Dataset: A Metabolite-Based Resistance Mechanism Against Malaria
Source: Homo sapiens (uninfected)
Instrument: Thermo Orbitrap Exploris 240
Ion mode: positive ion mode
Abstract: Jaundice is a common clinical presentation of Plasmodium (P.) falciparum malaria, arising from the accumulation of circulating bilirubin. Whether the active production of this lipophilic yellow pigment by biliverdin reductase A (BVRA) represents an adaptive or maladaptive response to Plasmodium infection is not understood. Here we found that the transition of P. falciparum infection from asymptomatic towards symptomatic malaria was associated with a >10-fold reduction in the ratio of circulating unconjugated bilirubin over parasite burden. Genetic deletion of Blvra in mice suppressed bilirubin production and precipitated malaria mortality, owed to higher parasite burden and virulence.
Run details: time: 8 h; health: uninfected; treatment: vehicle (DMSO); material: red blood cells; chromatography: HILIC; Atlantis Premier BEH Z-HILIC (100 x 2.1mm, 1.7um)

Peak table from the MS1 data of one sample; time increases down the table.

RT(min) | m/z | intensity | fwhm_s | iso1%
10.13 | 64.0156 | 1.8e5 | 13 | -
10.14 | 184.1805 | 2.6e5 | 161 | -
10.14 | 143.1540 | 1.3e5 | 155 | -
10.20 | 177.0244 | 2.4e5 | 8 | -
10.22 | 132.1017 | 3.2e5 | 6 | -
10.22 | 87.0551 | 1.5e5 | 8 | -
10.22 | 191.1387 | 9.6e4 | 13 | -
10.22 | 231.9774 | 9.1e4 | 9 | -
10.22 | 112.0948 | 8.8e4 | 129 | -
10.22 | 318.0252 | 7.5e4 | 7 | -
10.23 | 194.1173 | 4.1e5 | 20 | -
10.23 | 134.0639 | 1.2e5 | 8 | 14
10.23 | 192.9983 | 9.4e4 | 9 | -
10.23 | 97.0758 | 8.3e4 | 322 | -
10.25 | 220.1053 | 5.3e5 | 6 | 10
10.25 | 280.0916 | 3.8e5 | 4 | -
10.25 | 296.0655 | 3.4e5 | 4 | -
10.25 | 203.2227 | 2.7e5 | 7 | 11
10.25 | 263.0822 | 1.9e5 | 4 | -
10.25 | 284.1060 | 1.2e5 | 7 | -
10.25 | 247.1084 | 6.6e4 | 5 | -
10.25 | 75.0933 | 6.6e4 | 200 | -
10.25 | 104.1068 | 5.7e4 | 21 | -
10.27 | 291.0144 | 5.8e4 | 8 | -
10.28 | 110.0568 | 1.1e5 | 8 | -
10.28 | 118.1224 | 6.0e4 | 152 | -
10.30 | 132.1017 | 3.1e5 | 90 | -
10.36 | 64.0156 | 2.1e5 | 11 | -
10.42 | 482.4043 | 5.8e4 | 271 | -
10.44 | 194.1172 | 3.3e5 | 4 | -
10.44 | 494.8108 | 3.1e5 | 9 | -
10.44 | 470.8108 | 1.2e5 | 9 | -
10.44 | 511.8372 | 6.9e4 | 9 | -
10.48 | 170.0921 | 5.8e4 | 13 | -
10.51 | 113.1071 | 4.4e5 | 7 | -
10.51 | 303.8833 | 1.2e5 | 9 | -
10.51 | 492.8154 | 5.5e4 | 9 | -
10.55 | 194.1172 | 3.4e5 | 7 | -
10.56 | 210.1961 | 9.2e4 | 159 | -
10.61 | 88.0755 | 2.5e5 | 105 | -
10.62 | 184.9852 | 5.7e5 | 95 | -
10.64 | 118.0860 | 3.6e5 | 8 | -
10.64 | 255.1006 | 3.0e5 | 8 | -
10.64 | 323.1444 | 2.5e5 | 8 | 14
10.65 | 230.1132 | 4.5e5 | 7 | 11
10.65 | 194.1172 | 3.6e5 | 7 | -
10.65 | 344.0905 | 7.0e4 | 8 | -
10.70 | 195.0794 | 3.9e5 | 5 | 5
10.73 | 157.1332 | 1.0e5 | 270 | -
10.76 | 113.1071 | 4.5e5 | 16 | -
10.76 | 274.0917 | 4.4e5 | 8 | 11
10.76 | 90.0911 | 1.1e5 | 331 | -
10.76 | 314.0841 | 1.0e5 | 8 | -
10.76 | 292.1022 | 1.0e5 | 7 | -
10.78 | 375.2231 | 2.4e5 | 9 | -
10.82 | 194.1172 | 3.6e5 | 11 | -
10.84 | 115.1227 | 4.4e5 | 64 | -
10.84 | 159.0761 | 2.5e5 | 7 | 7
10.85 | 130.1588 | 2.8e5 | 41 | -
10.85 | 198.0845 | 1.9e5 | 7 | -
10.89 | 112.0867 | 2.2e5 | 12 | 8
10.90 | 100.1118 | 1.7e5 | 339 | -
10.90 | 348.0698 | 1.7e5 | 19 | 13
10.96 | 194.1172 | 4.0e5 | 7 | -
10.96 | 146.1649 | 2.5e5 | 18 | 8
10.98 | 348.0245 | 7.2e4 | 7 | -
10.98 | 312.1161 | 6.3e4 | 9 | -
10.99 | 153.0770 | 5.7e5 | 7 | -
10.99 | 84.0442 | 1.6e5 | 8 | -
10.99 | 102.0547 | 1.1e5 | 8 | -
10.99 | 246.9770 | 9.2e4 | 7 | -
10.99 | 511.8375 | 7.1e4 | 6 | -
11.01 | 118.0860 | 4.4e5 | 43 | -
11.01 | 130.0497 | 4.0e5 | 7 | 6
11.01 | 351.0327 | 8.1e4 | 7 | -
11.01 | 333.0600 | 6.0e4 | 6 | -
11.01 | 373.0146 | 5.8e4 | 6 | -
11.01 | 132.0765 | 5.6e4 | 8 | -
11.01 | 227.0336 | 5.5e4 | 9 | -
11.02 | 192.0240 | 1.7e5 | 9 | -
11.02 | 374.3007 | 1.1e5 | 12 | 23
11.02 | 207.9979 | 5.6e4 | 10 | -
11.06 | 194.1172 | 3.7e5 | 7 | -
11.10 | 216.0628 | 4.8e5 | 7 | 6
11.10 | 238.0448 | 6.9e4 | 7 | -
11.12 | 74.0944 | 5.6e4 | 7 | -
11.32 | 841.2226 | 6.5e4 | 5 | -
11.33 | 287.2437 | 5.5e5 | 8 | 15
11.35 | 330.0724 | 4.2e5 | 8 | 11
11.35 | 346.0463 | 1.2e5 | 8 | -
11.35 | 352.0543 | 8.2e4 | 8 | -
11.38 | 206.6531 | 1.5e5 | 5 | -
11.41 | 194.1172 | 3.6e5 | 17 | -
11.44 | 708.5101 | 6.8e4 | 46 | -
11.49 | 309.1287 | 1.1e5 | 6 | 15
11.49 | 252.1074 | 7.4e4 | 6 | -
11.50 | 303.8832 | 1.4e5 | 20 | -
11.52 | 194.1172 | 3.5e5 | 16 | -
11.52 | 300.2011 | 1.1e5 | 358 | -
11.55 | 797.0005 | 7.2e4 | 6 | -
11.57 | 240.1802 | 1.6e5 | 312 | -
11.57 | 890.7645 | 7.1e4 | 7 | -
11.58 | 841.5557 | 7.4e4 | 5 | -
11.60 | 474.1028 | 1.1e5 | 7 | 18
11.60 | 841.3331 | 9.9e4 | 6 | -
11.60 | 797.1594 | 8.6e4 | 6 | -
11.61 | 424.3626 | 5.9e4 | 223 | -
11.63 | 185.6296 | 1.3e5 | 6 | -
11.64 | 757.2507 | 6.0e4 | 14 | -
11.67 | 797.2639 | 1.1e5 | 15 | -
11.67 | 796.9477 | 8.7e4 | 20 | -
11.67 | 140.9955 | 5.7e4 | 110 | -
11.69 | 411.2959 | 1.1e5 | 16 | -
11.69 | 890.5876 | 9.7e4 | 8 | -
11.69 | 893.1146 | 6.1e4 | 6 | -
11.70 | 206.6502 | 9.9e4 | 20 | -
11.72 | 184.9852 | 5.5e5 | 7 | -
11.72 | 137.0455 | 1.2e5 | 10 | -
11.72 | 370.2461 | 6.7e4 | 12 | -
11.72 | 799.3160 | 6.3e4 | 7 | -
11.74 | 841.4440 | 2.2e5 | 4 | -
11.74 | 841.1660 | 1.9e5 | 6 | -
11.74 | 797.0529 | 1.4e5 | 7 | -
11.74 | 890.5285 | 1.1e5 | 26 | -
11.75 | 185.6297 | 2.0e5 | 9 | -
11.75 | 841.3887 | 1.6e5 | 19 | 32
11.75 | 215.1481 | 7.7e4 | 4 | -
11.75 | 394.3521 | 5.7e4 | 190 | -
11.78 | 130.1588 | 3.1e5 | 221 | -
11.78 | 102.1275 | 2.7e5 | 247 | -
11.78 | 890.8227 | 1.8e5 | 15 | -
11.78 | 890.8822 | 1.4e5 | 21 | -
11.78 | 446.2600 | 6.9e4 | 8 | -
11.78 | 457.1749 | 5.9e4 | 11 | -
11.80 | 357.2606 | 1.4e5 | 12 | -
11.80 | 179.6268 | 1.2e5 | 12 | -
11.80 | 306.0927 | 1.1e5 | 7 | -
11.80 | 357.2678 | 7.6e4 | 12 | -
11.80 | 199.6414 | 6.5e4 | 9 | -
11.80 | 896.6448 | 6.4e4 | 8 | -
11.80 | 840.4420 | 5.6e4 | 9 | -
11.81 | 88.0755 | 2.4e5 | 7 | -
11.81 | 357.2376 | 2.0e5 | 10 | -
11.81 | 357.2344 | 1.8e5 | 14 | -
11.81 | 796.8408 | 9.2e4 | 4 | -
11.81 | 503.1795 | 7.1e4 | 11 | -
11.81 | 394.1116 | 6.6e4 | 19 | -
11.81 | 309.1288 | 5.7e4 | 7 | -
11.83 | 72.0806 | 1.9e5 | 8 | -
11.83 | 890.7050 | 1.8e5 | 7 | -
11.83 | 74.0979 | 1.2e5 | 4 | -
11.83 | 447.9707 | 6.6e4 | 6 | -
11.84 | 358.2463 | 3.2e5 | 15 | -
11.84 | 387.0096 | 2.1e5 | 18 | -
11.84 | 292.0957 | 1.4e5 | 7 | -
11.84 | 797.2110 | 1.2e5 | 11 | -
11.84 | 841.0550 | 1.1e5 | 7 | -
11.84 | 490.2499 | 7.4e4 | 7 | -
11.84 | 891.1179 | 6.4e4 | 9 | -
11.84 | 851.9709 | 5.7e4 | 25 | -
11.84 | 445.9998 | 5.6e4 | 19 | -
11.84 | 349.0666 | 5.6e4 | 11 | -
11.84 | 89.3129 | 5.5e4 | 7 | -
11.86 | 137.0455 | 5.7e5 | 17 | 5
11.86 | 428.2859 | 2.2e5 | 10 | 26
11.86 | 841.2217 | 2.1e5 | 11 | -
11.86 | 393.0176 | 1.7e5 | 17 | -
11.86 | 841.2778 | 1.6e5 | 8 | -
11.88 | 719.0821 | 1.9e5 | 10 | 22
11.88 | 428.0271 | 9.0e4 | 17 | -
11.88 | 408.9915 | 8.9e4 | 16 | -
11.88 | 841.6129 | 8.8e4 | 6 | -
11.88 | 432.0559 | 5.7e4 | 7 | -
11.88 | 520.0379 | 5.6e4 | 7 | -
11.89 | 697.1001 | 4.3e5 | 11 | 28
11.89 | 482.0911 | 3.0e5 | 6 | 15
11.89 | 841.3331 | 2.5e5 | 7 | -
11.89 | 890.7647 | 1.9e5 | 6 | -
11.89 | 890.5869 | 1.8e5 | 9 | -
11.89 | 374.3007 | 1.1e5 | 15 | 20
11.89 | 890.9406 | 1.1e5 | 18 | -
11.89 | 891.0000 | 9.5e4 | 6 | -
11.89 | 538.0108 | 6.2e4 | 7 | -
11.91 | 194.1172 | 3.8e5 | 5 | -
11.91 | 138.0580 | 1.1e5 | 8 | -
11.91 | 350.0508 | 1.1e5 | 14 | -
11.91 | 757.2008 | 7.7e4 | 7 | -
11.91 | 349.0684 | 6.0e4 | 11 | -
11.91 | 88.0391 | 5.6e4 | 7 | -
11.91 | 180.1315 | 5.6e4 | 5 | -
11.92 | 841.1107 | 1.1e5 | 6 | -
11.94 | 841.5001 | 1.8e5 | 13 | -
11.94 | 205.0816 | 6.1e4 | 6 | -
11.95 | 273.9879 | 1.1e5 | 10 | -
11.95 | 232.9614 | 8.8e4 | 10 | -
11.97 | 336.1396 | 1.8e5 | 7 | -
11.97 | 335.0634 | 1.1e5 | 36 | -
11.97 | 797.0001 | 1.0e5 | 15 | -
11.98 | 249.1078 | 1.3e5 | 7 | -
12.01 | 194.1172 | 4.0e5 | 15 | -
12.03 | 425.1959 | 8.3e4 | 30 | 22
12.08 | 175.1438 | 2.9e5 | 8 | 9
12.09 | 254.9933 | 2.9e5 | 7 | -
12.09 | 494.8108 | 1.3e5 | 4 | -
12.09 | 261.0134 | 1.3e5 | 7 | -
12.09 | 441.1907 | 6.3e4 | 9 | -
12.11 | 258.0015 | 1.2e5 | 10 | -
12.11 | 504.1231 | 8.9e4 | 9 | -
12.12 | 178.0584 | 1.6e5 | 7 | -
12.12 | 115.0878 | 1.6e5 | 8 | -
12.12 | 110.0711 | 1.3e5 | 8 | -
12.12 | 161.0933 | 7.7e4 | 7 | -
12.12 | 274.1030 | 7.3e4 | 7 | -
12.12 | 184.0785 | 6.0e4 | 7 | -
12.12 | 203.2227 | 5.9e4 | 15 | -
12.12 | 200.0403 | 5.5e4 | 9 | -
12.15 | 111.0551 | 7.1e4 | 16 | -
12.17 | 797.3689 | 7.3e4 | 7 | -
12.18 | 130.0860 | 1.3e5 | 12 | -
12.20 | 841.5002 | 1.5e5 | 18 | 19
12.20 | 74.0980 | 7.6e4 | 9 | -
12.23 | 799.3697 | 7.1e4 | 6 | -
12.25 | 184.9852 | 5.5e5 | 293 | -
12.26 | 759.5011 | 6.5e4 | 8 | -
12.28 | 841.6662 | 9.0e4 | 4 | -
12.28 | 841.6111 | 8.3e4 | 8 | -
12.28 | 73.7909 | 7.4e4 | 4 | -
12.31 | 656.8816 | 7.4e4 | 19 | -
12.31 | 764.0394 | 5.7e4 | 7 | -
12.31 | 702.0721 | 5.6e4 | 7 | -
12.32 | 686.0969 | 3.5e5 | 7 | 26
12.32 | 73.7910 | 1.7e5 | 5 | -
12.32 | 797.1581 | 1.4e5 | 17 | -
12.32 | 797.3692 | 9.1e4 | 11 | -
12.32 | 657.3727 | 6.8e4 | 18 | -
12.32 | 708.0789 | 5.6e4 | 7 | -
12.35 | 194.1172 | 3.7e5 | 35 | -
12.35 | 263.0522 | 8.7e4 | 15 | -
12.37 | 757.2495 | 1.1e5 | 6 | -
12.38 | 890.9996 | 1.4e5 | 6 | -
12.40 | 796.9480 | 1.5e5 | 9 | -
12.42 | 797.0530 | 1.1e5 | 12 | -
12.42 | 74.0982 | 9.6e4 | 5 | -
12.43 | 797.1057 | 1.7e5 | 19 | -
12.43 | 796.8948 | 8.8e4 | 8 | -
12.43 | 300.0619 | 6.9e4 | 7 | -
12.45 | 840.4426 | 5.5e4 | 12 | -
12.46 | 494.8108 | 3.2e5 | 4 | -
12.46 | 303.8832 | 1.9e5 | 4 | -
12.46 | 470.8108 | 1.0e5 | 4 | -
12.46 | 511.8373 | 7.0e4 | 7 | -
12.49 | 205.1543 | 8.2e4 | 13 | -
12.49 | 757.4012 | 7.6e4 | 14 | -
12.52 | 757.2007 | 8.2e4 | 9 | -
12.56 | 161.1282 | 7.1e4 | 7 | -
12.57 | 274.1029 | 7.7e4 | 6 | -
12.63 | 494.8107 | 3.0e5 | 6 | -
12.65 | 158.9610 | 7.0e4 | 8 | -
12.65 | 799.2093 | 6.6e4 | 6 | -
12.65 | 891.1770 | 5.8e4 | 16 | -
12.66 | 303.8832 | 1.8e5 | 6 | -
12.74 | 844.5524 | 5.6e4 | 7 | -
12.76 | 841.7225 | 6.4e4 | 7 | -
12.77 | 891.0591 | 9.6e4 | 10 | -
12.77 | 188.1754 | 8.1e4 | 7 | -
12.79 | 890.7640 | 2.1e5 | 21 | 18
12.79 | 797.2114 | 1.5e5 | 9 | -
12.79 | 890.5285 | 1.2e5 | 11 | -
12.79 | 799.4220 | 7.4e4 | 4 | -
12.79 | 840.9998 | 5.6e4 | 18 | -
12.80 | 167.0125 | 3.8e5 | 392 | -
12.80 | 243.1573 | 1.4e5 | 11 | 27
12.80 | 799.2636 | 6.0e4 | 17 | -
12.82 | 841.0556 | 9.7e4 | 6 | -
12.82 | 757.2508 | 9.5e4 | 15 | -
12.83 | 841.5005 | 1.8e5 | 15 | -
12.83 | 757.2003 | 9.1e4 | 5 | -
12.83 | 757.4011 | 8.7e4 | 14 | -
12.85 | 890.8230 | 2.4e5 | 12 | -
12.85 | 890.5876 | 2.1e5 | 9 | -
12.85 | 103.1227 | 7.0e4 | 188 | -
12.85 | 891.1178 | 6.9e4 | 16 | -
12.86 | 797.0003 | 1.5e5 | 14 | -
12.86 | 139.9876 | 6.3e4 | 198 | -
12.88 | 841.5556 | 2.2e5 | 4 | -
12.88 | 797.0533 | 2.1e5 | 10 | -
12.88 | 757.4518 | 7.0e4 | 11 | -
12.88 | 757.1505 | 6.8e4 | 12 | -
12.89 | 799.3684 | 5.6e4 | 7 | -
12.91 | 74.0972 | 3.2e5 | 4 | 7
12.91 | 797.1060 | 1.9e5 | 19 | -
12.91 | 142.9478 | 6.6e4 | 9 | -
12.91 | 757.5018 | 5.7e4 | 8 | -
12.93 | 841.1665 | 2.8e5 | 15 | -
12.94 | 840.3874 | 8.0e4 | 13 | -
12.96 | 399.1439 | 2.7e5 | 7 | 18
12.96 | 262.9065 | 6.3e4 | 8 | -
12.96 | 314.0912 | 5.9e4 | 6 | -
12.97 | 236.9566 | 1.2e5 | 49 | -
12.99 | 452.8430 | 6.4e4 | 7 | -
12.99 | 345.1052 | 5.5e4 | 6 | -
13.00 | 218.9838 | 1.1e5 | 51 | -
13.03 | 852.3054 | 8.2e4 | 18 | -
13.05 | 794.7342 | 8.0e4 | 5 | -
13.05 | 730.5489 | 5.8e4 | 10 | -
13.06 | 194.1172 | 4.3e5 | 62 | -
13.06 | 175.1128 | 1.9e5 | 7 | -
13.06 | 896.5853 | 1.0e5 | 7 | -
13.06 | 844.4957 | 7.6e4 | 7 | -
13.06 | 175.1093 | 6.5e4 | 6 | -
13.06 | 840.5556 | 5.7e4 | 16 | -
13.06 | 523.1649 | 5.5e4 | 9 | -
13.08 | 70.0650 | 3.6e5 | 9 | -
13.08 | 197.1005 | 3.0e5 | 9 | -
13.08 | 129.1132 | 1.5e5 | 9 | -
13.08 | 112.0867 | 1.3e5 | 10 | -
13.08 | 896.7622 | 9.5e4 | 7 | -
13.08 | 342.6237 | 9.3e4 | 12 | 43
13.08 | 846.6644 | 6.5e4 | 17 | 146
13.08 | 145.1081 | 6.4e4 | 11 | -
13.08 | 891.1174 | 6.0e4 | 5 | -
13.08 | 888.0570 | 5.9e4 | 7 | -
13.10 | 349.2300 | 4.7e5 | 6 | 13
13.10 | 180.1353 | 2.4e5 | 7 | -
13.10 | 796.8947 | 2.3e5 | 8 | -
13.10 | 158.0921 | 2.0e5 | 7 | -
13.10 | 127.0976 | 1.9e5 | 13 | -
13.10 | 157.1081 | 1.4e5 | 6 | -
13.10 | 447.2066 | 1.2e5 | 7 | -
13.10 | 355.2501 | 1.1e5 | 6 | -
13.10 | 851.9709 | 1.1e5 | 8 | -
13.10 | 796.3139 | 1.1e5 | 7 | -
13.10 | 896.6454 | 1.0e5 | 7 | -
13.10 | 757.4510 | 9.9e4 | 7 | -
13.10 | 757.1003 | 8.9e4 | 11 | -
13.10 | 182.1358 | 8.2e4 | 6 | -
13.10 | 857.4683 | 7.3e4 | 10 | -
13.10 | 843.7235 | 7.2e4 | 5 | -
13.10 | 506.9956 | 6.6e4 | 9 | -
13.10 | 426.9917 | 6.5e4 | 7 | -
13.10 | 188.1152 | 6.0e4 | 6 | -
13.11 | 130.0972 | 2.8e5 | 7 | -
13.11 | 295.0772 | 2.8e5 | 9 | -
13.11 | 841.5562 | 2.4e5 | 5 | -
13.11 | 840.3308 | 1.7e5 | 4 | -
13.11 | 757.1502 | 1.6e5 | 6 | -
13.11 | 757.5509 | 1.4e5 | 5 | -
13.11 | 567.1653 | 1.1e5 | 6 | -
13.11 | 721.1437 | 1.0e5 | 6 | -
13.11 | 213.0744 | 1.0e5 | 9 | -
13.11 | 375.2232 | 8.4e4 | 7 | -
13.11 | 852.1380 | 8.1e4 | 13 | 63
13.11 | 896.2911 | 7.2e4 | 11 | -
13.11 | 891.2376 | 5.8e4 | 5 | -
13.11 | 759.3004 | 5.7e4 | 14 | -
13.11 | 311.0511 | 5.7e4 | 11 | -
13.11 | 132.0765 | 5.7e4 | 49 | -
13.11 | 799.5281 | 5.7e4 | 12 | -
13.11 | 469.1885 | 5.5e4 | 6 | -
13.13 | 841.7235 | 7.8e4 | 6 | -
13.13 | 524.9684 | 7.1e4 | 9 | -
13.13 | 329.0149 | 6.6e4 | 9 | -
13.13 | 846.6086 | 6.5e4 | 6 | 147
13.13 | 175.1265 | 5.5e4 | 6 | -
13.14 | 890.5281 | 1.8e5 | 12 | -
13.14 | 188.9573 | 1.2e5 | 25 | -
13.14 | 891.0589 | 1.2e5 | 7 | -
13.14 | 393.3384 | 7.9e4 | 50 | -
13.14 | 857.3676 | 6.1e4 | 35 | -
13.16 | 757.2003 | 8.7e4 | 11 | -
13.16 | 889.7036 | 8.6e4 | 6 | -
13.16 | 852.4728 | 7.3e4 | 27 | -
13.16 | 759.3995 | 6.4e4 | 8 | -
13.16 | 779.5171 | 5.5e4 | 9 | -
13.16 | 796.1558 | 5.5e4 | 8 | -
13.17 | 797.3155 | 1.5e5 | 4 | -
13.17 | 757.5016 | 1.0e5 | 4 | -
13.17 | 850.2786 | 6.2e4 | 8 | -
13.19 | 448.8337 | 5.5e4 | 13 | -
13.22 | 430.8610 | 2.4e5 | 15 | -
13.22 | 249.0713 | 1.2e5 | 7 | -
13.22 | 190.9569 | 1.2e5 | 27 | -
13.22 | 273.1382 | 6.8e4 | 53 | -
13.22 | 802.1565 | 6.1e4 | 10 | -
13.24 | 332.8842 | 9.5e4 | 19 | -
13.24 | 262.9065 | 6.5e4 | 16 | -
13.24 | 278.8803 | 5.6e4 | 15 | -
13.25 | 373.9108 | 9.5e4 | 17 | -
13.25 | 391.8836 | 8.3e4 | 16 | -
13.25 | 528.8377 | 7.1e4 | 13 | -
13.27 | 431.0720 | 4.3e5 | 7 | 14
13.27 | 308.0637 | 1.0e5 | 7 | -
13.27 | 293.9068 | 1.0e5 | 32 | -
13.27 | 452.8429 | 6.7e4 | 15 | -
13.28 | 797.3164 | 1.4e5 | 6 | -
13.28 | 841.6673 | 1.1e5 | 4 | -
13.30 | 799.2099 | 9.2e4 | 6 | -
13.30 | 508.0020 | 6.1e4 | 33 | -
13.31 | 841.1104 | 2.0e5 | 8 | -
13.31 | 896.5269 | 1.1e5 | 8 | -
